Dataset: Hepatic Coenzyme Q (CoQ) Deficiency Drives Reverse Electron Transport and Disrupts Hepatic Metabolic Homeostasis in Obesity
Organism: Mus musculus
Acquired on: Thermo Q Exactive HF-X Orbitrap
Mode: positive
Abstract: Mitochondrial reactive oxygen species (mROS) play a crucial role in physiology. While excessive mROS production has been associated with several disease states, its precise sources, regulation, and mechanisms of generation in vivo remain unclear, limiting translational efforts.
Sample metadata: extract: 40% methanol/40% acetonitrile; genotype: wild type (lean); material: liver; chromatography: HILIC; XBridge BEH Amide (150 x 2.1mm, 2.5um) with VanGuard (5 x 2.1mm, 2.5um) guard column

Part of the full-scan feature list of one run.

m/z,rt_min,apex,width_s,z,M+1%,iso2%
165.051,5.30,2.9e5,62,1,17,-
297.991,5.30,2.7e5,41,1,11,-
220.971,5.30,2.5e5,12,-,-,-
217.105,5.32,6.6e6,38,1,8,1
104.993,5.32,1.7e6,16,1,2,-
98.976,5.32,1.4e6,46,1,2,-
233.915,5.32,4.0e5,23,-,-,-
235.913,5.34,3.3e5,25,1,6,22
104.071,5.37,2.1e6,7,1,4,-
184.091,5.37,7.5e5,7,1,6,-
130.087,5.37,5.5e5,7,-,-,-
116.107,5.39,4.7e5,7,-,-,-
118.087,5.41,2.0e6,8,1,5,-
72.082,5.41,5.9e5,7,-,-,-
211.069,5.46,7.1e5,6,1,7,-
126.092,5.46,5.3e5,6,1,7,-
383.116,5.46,5.2e5,13,-,-,-
143.118,5.46,5.0e5,5,1,7,-
198.088,5.46,4.1e5,8,1,10,-
205.068,5.46,3.9e5,8,1,5,-
186.009,5.46,3.3e5,24,-,-,-
121.967,5.48,4.6e5,23,-,-,-
158.997,5.48,3.9e5,35,-,-,-
181.033,5.48,3.6e5,13,-,-,-
248.149,5.52,4.3e6,7,1,11,1
137.071,5.52,7.5e5,7,1,7,-
203.053,5.55,1.8e7,13,1,7,1
120.102,5.55,8.4e6,7,1,5,-
144.982,5.55,6.7e6,24,1,4,45
279.039,5.55,1.4e6,15,1,7,2
103.956,5.55,1.3e6,23,1,2,49
102.092,5.55,6.5e5,7,1,7,-
399.081,5.55,3.5e5,12,-,-,-
176.165,5.55,2.7e5,7,-,-,-
119.118,5.55,2.6e5,7,-,-,-
301.021,5.55,2.6e5,16,1,9,-
459.102,5.55,2.3e5,12,1,13,-
290.076,5.55,2.2e5,9,2,19,-
179.035,5.57,8.4e5,18,1,4,-
162.009,5.57,3.1e5,16,-,-,-
123.965,5.57,2.2e5,23,-,-,-
413.138,5.59,7.5e5,8,1,17,4
155.043,5.62,2.9e5,7,-,-,-
116.071,5.64,4.6e6,5,1,6,-
204.135,5.64,7.4e5,11,1,6,-
160.035,5.64,2.7e5,7,-,-,-
252.078,5.68,1.3e6,7,1,9,-
132.102,5.68,8.2e5,6,1,5,-
268.052,5.68,3.1e5,7,-,-,-
230.096,5.71,4.4e6,6,1,9,4
186.106,5.71,4.5e5,6,1,8,-
186.996,5.73,4.6e5,15,-,-,-
88.076,5.73,3.1e5,61,-,-,-
158.013,5.75,1.7e6,40,1,4,-
220.971,5.75,2.3e5,15,-,-,-
173.079,5.78,1.9e6,38,1,6,1
128.954,5.78,1.0e6,39,-,-,-
144.982,5.80,4.6e6,5,1,4,45
103.956,5.80,8.0e5,5,-,-,-
121.967,5.80,3.9e5,5,-,-,-
198.989,5.80,3.9e5,16,-,-,-
105.954,5.80,3.8e5,5,-,-,-
233.915,5.80,3.3e5,5,-,-,-
235.913,5.80,2.6e5,5,-,-,-
186.009,5.80,2.4e5,5,-,-,-
245.107,5.84,2.5e6,5,1,8,5
144.928,5.84,6.2e5,4,-,-,-
278.956,5.84,5.7e5,5,-,-,-
184.091,5.84,3.2e5,5,-,-,-
202.970,5.84,3.1e5,5,-,-,-
283.063,5.86,1.6e7,5,1,9,6
321.019,5.86,3.6e6,5,-,-,-
365.158,5.86,1.0e6,17,1,14,-
120.967,5.86,5.4e5,9,-,-,-
196.953,5.86,5.1e5,11,-,-,-
218.944,5.88,3.0e6,7,1,5,14
409.184,5.88,3.2e5,17,1,21,7
96.926,5.88,2.9e5,7,-,-,-
234.918,5.90,3.2e7,6,1,4,22
332.895,5.90,2.4e7,6,1,6,28
528.849,5.90,4.4e6,5,1,11,42
430.872,5.90,3.5e6,6,1,10,35
626.826,5.90,3.4e6,5,1,12,48
316.921,5.90,3.0e6,9,1,6,20
290.884,5.90,1.4e6,6,1,4,26
414.898,5.90,1.3e6,6,1,8,25
392.907,5.90,1.2e6,9,1,8,22
372.830,5.90,8.9e5,6,-,-,-
724.803,5.90,8.9e5,5,-,-,-
512.875,5.90,7.7e5,6,1,11,32
610.852,5.90,6.5e5,6,-,-,-
192.907,5.90,5.9e5,6,-,-,-
470.807,5.90,5.7e5,6,-,-,-
238.914,5.90,5.0e5,6,-,-,-
726.801,5.90,4.9e5,5,-,-,-
822.781,5.90,4.3e5,5,-,-,-
666.761,5.90,4.2e5,6,-,-,-
630.822,5.90,4.0e5,5,-,-,-
96.928,5.90,3.8e5,9,-,-,-
374.828,5.90,3.3e5,6,-,-,-
490.884,5.90,3.1e5,7,-,-,-
568.784,5.90,3.1e5,6,-,-,-
764.739,5.90,2.9e5,6,-,-,-
708.829,5.90,2.6e5,6,-,-,-
486.838,5.90,2.5e5,6,-,-,-
588.861,5.90,2.5e5,6,-,-,-
472.805,5.90,2.3e5,6,-,-,-
584.815,5.90,2.3e5,6,-,-,-
136.940,5.92,6.0e7,6,1,2,17
176.876,5.92,8.0e6,7,1,1,22
94.930,5.92,2.4e6,6,-,-,-
294.930,5.92,1.4e6,10,1,6,17
336.891,5.92,7.5e5,6,-,-,-
140.937,5.92,3.9e5,6,-,-,-
532.845,5.92,3.1e5,6,-,-,-
668.760,5.92,2.8e5,6,-,-,-
612.850,5.92,2.8e5,6,-,-,-
84.912,5.95,9.7e5,4,-,-,-
86.909,5.95,3.4e5,4,-,-,-
140.002,5.97,5.3e6,9,-,-,-
321.131,5.97,2.6e6,17,1,12,6
189.053,5.97,1.7e6,6,1,7,6
160.902,5.97,1.7e6,5,1,1,12
198.053,5.97,4.9e5,5,-,-,-
300.947,5.97,4.7e5,7,1,7,-
274.910,5.97,3.7e5,10,-,-,-
233.079,5.99,6.0e6,17,1,9,7
277.105,5.99,4.9e6,17,1,11,7
120.967,5.99,5.2e5,7,-,-,-
146.980,5.99,5.0e5,4,-,-,-
104.993,5.99,3.8e5,4,-,-,-
376.933,5.99,3.2e5,8,1,8,13
181.033,6.01,2.4e6,5,1,5,-
162.009,6.01,8.9e5,5,-,-,-
278.956,6.01,5.6e5,12,1,5,-
104.108,6.01,3.8e5,11,-,-,-
202.970,6.01,3.1e5,11,-,-,-
267.968,6.01,2.5e5,5,-,-,-
269.966,6.01,2.3e5,5,-,-,-
180.039,6.01,2.2e5,4,-,-,-
144.928,6.04,7.3e5,10,-,-,-
129.066,6.06,6.4e5,7,-,-,-
218.034,6.08,2.3e5,20,1,9,-
144.982,6.10,8.9e6,8,1,5,46
140.002,6.10,7.4e6,8,1,4,-
217.105,6.10,4.2e6,8,-,-,-
181.029,6.10,3.3e6,12,-,-,-
195.123,6.10,2.2e6,10,-,-,-
114.092,6.10,2.1e6,11,-,-,-
158.013,6.10,1.4e6,8,1,4,-
180.979,6.10,1.2e6,10,-,-,-
104.993,6.10,1.2e6,8,-,-,-
88.076,6.10,2.6e5,8,-,-,-
121.967,6.13,7.4e5,16,1,3,42
233.915,6.13,7.0e5,15,-,-,-
235.913,6.13,5.9e5,15,-,-,-
186.009,6.13,5.8e5,15,1,6,45
199.001,6.15,2.6e5,19,1,10,43
110.028,6.17,6.9e5,5,-,-,-
132.077,6.21,2.3e7,5,1,5,-
140.002,6.21,8.1e6,9,-,-,-
181.029,6.21,3.5e6,9,1,6,-
239.149,6.21,2.9e6,15,1,10,1
195.123,6.21,2.7e6,8,1,9,1
98.976,6.21,1.2e6,21,1,2,-
200.023,6.21,1.2e6,20,-,-,-
90.056,6.21,9.2e5,5,-,-,-
300.202,6.21,8.4e5,15,1,14,-
170.033,6.21,6.4e5,8,1,3,6
344.228,6.21,5.8e5,15,1,16,-
154.059,6.21,5.2e5,8,1,4,-
151.097,6.21,4.9e5,16,-,-,-
256.176,6.21,3.8e5,15,1,11,-
199.181,6.21,2.9e5,29,-,-,-
133.074,6.21,2.4e5,5,-,-,-
158.997,6.21,2.3e5,21,-,-,-
165.051,6.21,2.2e5,20,-,-,-
144.982,6.23,9.4e6,8,-,-,-
146.981,6.23,4.2e6,8,-,-,-
114.092,6.23,2.1e6,20,-,-,-
103.956,6.23,1.6e6,16,1,2,49
283.175,6.23,1.0e6,15,1,12,-
136.048,6.23,5.0e5,9,-,-,-
123.056,6.23,3.8e5,5,-,-,-
133.086,6.23,2.5e5,16,1,8,-
255.098,6.23,2.4e5,7,-,-,-
388.254,6.23,2.4e5,15,-,-,-
327.202,6.23,2.2e5,15,1,16,-
265.112,6.25,2.4e5,10,1,14,-
179.036,6.28,1.3e6,6,-,-,-
162.009,6.28,1.1e6,9,1,4,45
302.974,6.28,3.7e5,12,-,-,-
250.949,6.30,5.7e5,7,-,-,-
176.041,6.30,5.3e5,5,-,-,-
202.970,6.30,3.4e5,9,1,5,7
316.921,6.30,2.7e5,7,-,-,-
480.928,6.30,2.4e5,5,-,-,-
393.210,6.30,2.4e5,9,1,15,-
590.995,6.30,2.3e5,5,-,-,-
366.976,6.30,2.2e5,6,-,-,-
104.993,6.32,2.9e7,6,1,2,-
268.999,6.32,2.9e7,6,1,7,1
186.996,6.32,2.3e7,6,1,5,1
128.954,6.32,7.4e6,7,1,1,1
351.002,6.32,6.8e6,5,1,8,1
433.005,6.32,5.3e6,5,1,11,-
292.960,6.32,3.0e6,6,1,6,-
226.988,6.32,2.8e6,6,1,4,20
515.008,6.32,2.7e6,5,1,12,-
173.079,6.32,2.7e6,10,1,6,1
305.157,6.32,2.4e6,12,1,14,1
262.982,6.32,2.3e6,11,1,7,1
344.985,6.32,1.5e6,7,1,10,-
374.963,6.32,1.4e6,6,-,-,-
456.966,6.32,1.2e6,5,-,-,-
597.011,6.32,1.1e6,5,-,-,-
538.970,6.32,9.4e5,5,-,-,-
349.184,6.32,8.3e5,9,1,15,-
426.988,6.32,7.5e5,7,1,10,-
284.973,6.32,6.4e5,6,1,9,10
620.973,6.32,5.8e5,5,-,-,-
332.952,6.32,4.1e5,6,-,-,-
144.985,6.32,4.1e5,5,-,-,-
508.991,6.32,3.9e5,6,1,9,-
398.924,6.32,2.7e5,5,-,-,-
556.996,6.32,2.5e5,5,-,-,-
261.131,6.34,4.6e6,29,1,10,1
180.979,6.34,1.8e6,19,1,5,1
298.025,6.34,1.0e6,5,-,-,-
216.022,6.34,2.4e5,5,-,-,-
217.105,6.36,7.0e6,34,1,9,1
179.035,6.36,2.1e6,7,1,4,46
134.019,6.36,2.0e6,5,-,-,-
222.005,6.36,3.4e5,40,1,8,-
198.989,6.36,3.0e5,41,1,5,-
234.918,6.36,2.9e5,12,-,-,-
90.056,6.38,1.3e6,6,1,3,-
123.965,6.40,2.5e5,7,-,-,-
146.093,6.42,2.8e5,6,-,-,-
200.069,6.42,2.4e5,10,-,-,-
162.113,6.44,8.8e7,9,1,8,1
184.095,6.44,2.8e6,7,1,8,-
125.021,6.44,3.6e5,6,-,-,-
163.110,6.44,3.5e5,7,1,9,-
88.076,6.44,2.3e5,7,-,-,-
131.962,6.46,3.5e5,9,-,-,-
180.979,6.48,1.5e6,14,-,-,-
247.058,6.50,3.1e5,8,-,-,-
220.971,6.50,2.5e5,38,-,-,-
129.066,6.57,2.9e5,5,-,-,-
118.087,6.59,6.8e6,8,1,5,1
100.076,6.59,1.1e6,8,1,5,-
87.045,6.59,4.9e5,8,-,-,-
132.102,6.65,5.3e5,8,1,6,-
173.079,6.67,2.4e6,17,1,6,1
90.056,6.74,2.0e6,7,1,4,-
132.066,6.76,7.6e5,17,1,5,-
132.077,6.76,2.4e5,13,-,-,-
207.088,6.76,2.3e5,11,1,11,-
217.130,6.79,5.7e5,7,1,8,-
266.077,6.79,4.4e5,5,-,-,-
241.030,6.79,2.7e5,11,-,-,-
151.097,6.81,1.5e6,36,-,-,-
362.218,6.81,7.0e5,8,1,17,-
175.108,6.81,5.6e5,8,1,9,-
290.077,6.81,5.6e5,5,-,-,-
88.076,6.81,5.2e5,42,-,-,-
244.095,6.81,4.5e5,7,-,-,-
137.108,6.81,2.7e5,47,1,9,-
368.095,6.81,2.4e5,7,1,12,-
268.095,6.83,7.5e5,7,1,8,-
171.149,6.85,1.0e6,181,-,-,-
97.029,6.85,7.7e5,6,1,6,-
122.082,6.85,6.5e5,26,-,-,-
441.092,6.85,2.5e5,9,1,16,-
365.106,6.87,4.0e7,10,1,14,2
360.151,6.87,8.4e6,8,1,13,2
325.113,6.87,4.8e6,8,1,12,2
381.080,6.87,4.0e6,10,1,13,7
343.124,6.87,2.3e6,6,1,12,2
127.039,6.87,1.4e6,8,1,7,-
289.092,6.87,1.4e6,6,1,12,-
145.050,6.87,1.1e6,8,1,6,-
418.156,6.87,1.1e6,6,1,15,-
163.060,6.87,8.8e5,6,1,7,-
707.223,6.87,7.0e5,8,1,29,10
259.082,6.87,6.9e5,6,1,12,3
85.029,6.87,6.4e5,8,-,-,-
180.087,6.87,6.0e5,6,1,7,4
198.098,6.87,5.3e5,6,1,7,-
284.126,6.87,4.9e5,6,1,11,-
307.103,6.87,4.7e5,8,1,17,-
109.029,6.87,2.4e5,6,-,-,-
76.040,6.90,9.6e5,10,1,2,-
306.108,6.90,2.7e5,8,1,8,29
276.127,6.90,2.3e5,9,1,12,-
387.088,6.92,2.2e5,13,1,12,-
120.066,6.94,6.6e5,16,1,4,-
406.132,6.94,6.6e5,5,1,14,-
302.087,6.98,5.0e5,10,1,11,-
104.071,7.00,7.9e5,8,1,5,-
147.984,7.00,4.3e5,53,-,-,-
87.045,7.00,3.3e5,8,-,-,-
121.967,7.05,1.7e6,32,1,2,46
186.009,7.05,1.2e6,32,-,-,-
283.084,7.05,8.7e5,8,1,11,4
220.106,7.05,2.4e5,8,-,-,-
244.075,7.07,3.1e5,7,1,11,-
261.102,7.07,2.6e5,8,1,11,-
299.058,7.07,2.4e5,8,1,10,-
302.160,7.09,7.2e5,8,1,14,-
128.954,7.14,9.6e5,15,-,-,-
175.083,7.14,5.2e5,7,1,5,-
146.118,7.18,1.0e7,8,1,8,-
130.050,7.25,3.3e7,13,1,0,1
147.077,7.25,3.1e7,13,1,6,1
169.059,7.25,1.2e7,12,1,5,1
84.045,7.25,4.3e6,13,1,5,-
151.048,7.25,2.8e6,12,1,5,-
152.032,7.25,2.5e6,10,1,6,-
131.054,7.25,1.9e6,13,1,2,-
191.041,7.25,1.7e6,13,1,6,-
185.033,7.25,1.1e6,12,1,5,-
359.092,7.25,6.1e5,10,-,-,-
101.072,7.25,4.4e5,13,-,-,-
315.128,7.25,3.7e5,8,1,14,-
337.110,7.25,3.6e5,10,1,10,-
226.050,7.25,3.1e5,13,-,-,-
133.960,7.25,2.3e5,36,-,-,-
148.074,7.27,2.6e5,13,-,-,-
527.143,7.29,4.5e5,10,1,15,-
167.022,7.29,2.4e5,12,-,-,-
144.982,7.35,2.3e7,35,1,4,44
103.956,7.35,5.1e6,34,1,2,48
233.915,7.35,1.5e6,35,-,-,-
188.007,7.35,5.5e5,32,-,-,-
131.962,7.35,5.3e5,34,-,-,-
88.076,7.35,4.1e5,11,-,-,-
235.913,7.37,1.4e6,35,1,6,20
296.066,7.39,1.9e6,16,1,7,6
448.143,7.39,4.9e5,7,1,16,-
105.111,7.41,2.7e5,4,-,-,-
537.196,7.46,1.2e7,9,1,17,3
553.169,7.46,5.2e5,9,1,22,8
221.019,7.46,5.0e5,12,1,6,-
320.032,7.46,3.2e5,9,-,-,-
258.110,7.48,1.2e8,9,1,9,1
280.092,7.48,1.5e7,13,1,9,1
304.176,7.48,8.7e6,10,1,15,1
104.108,7.48,8.3e6,10,1,6,-
160.133,7.48,8.2e6,8,1,8,-
515.214,7.48,2.6e6,6,1,17,4
794.299,7.48,2.0e6,6,1,28,7
259.108,7.48,4.8e5,9,-,-,-
184.074,7.48,4.5e5,8,-,-,-
356.078,7.48,3.9e5,8,1,8,-
665.747,7.48,3.7e5,6,2,55,-
537.697,7.48,2.2e5,8,-,-,-
336.088,7.52,2.4e5,10,-,-,-
189.124,7.54,6.4e5,6,1,7,-
106.050,7.57,6.2e5,12,1,4,-
186.009,7.59,1.1e6,82,1,7,46
88.076,7.61,4.3e5,44,-,-,-
128.954,7.66,7.1e5,13,-,-,-
258.110,7.75,4.0e6,8,1,7,1
280.092,7.75,2.5e6,10,1,8,-
385.129,7.75,1.3e6,10,1,14,4
216.064,7.77,7.7e6,8,1,5,1
238.045,7.77,3.1e6,8,1,5,1
198.053,7.77,2.8e6,8,1,5,1
260.027,7.77,5.9e5,10,1,5,-
431.120,7.77,3.5e5,6,1,10,-
453.101,7.77,3.0e5,7,1,10,-
195.003,7.77,3.0e5,8,-,-,-
495.148,7.77,2.3e5,8,1,16,-
254.019,7.77,2.2e5,7,-,-,-
212.053,7.82,6.3e5,10,1,6,-
190.071,7.82,3.5e5,11,1,7,-
248.113,7.89,2.3e6,10,1,10,1
334.186,7.91,1.0e6,10,1,16,-
203.053,7.93,1.1e6,7,1,6,-
198.085,7.96,4.5e5,9,1,5,-
159.077,7.98,3.4e5,9,1,5,-
176.103,7.98,3.2e5,9,1,7,-
332.171,8.01,3.4e5,10,1,16,-
290.160,8.13,6.7e6,8,1,14,1
128.954,8.16,9.5e5,23,-,-,-
173.079,8.18,2.1e6,64,1,6,-
175.072,8.25,4.3e5,5,-,-,-
214.007,8.25,2.5e5,10,1,8,-
148.061,8.27,1.7e7,5,1,6,1
276.145,8.27,8.5e6,5,1,13,1
130.050,8.27,7.2e6,5,1,5,1
84.045,8.27,2.2e6,5,1,4,-
102.056,8.27,1.0e6,5,1,4,-
192.025,8.27,1.0e6,8,1,5,-
262.129,8.27,9.7e5,7,1,11,-
133.086,8.27,6.0e5,370,-,-,-
170.043,8.27,5.2e5,5,-,-,-
227.034,8.27,3.6e5,6,1,7,-
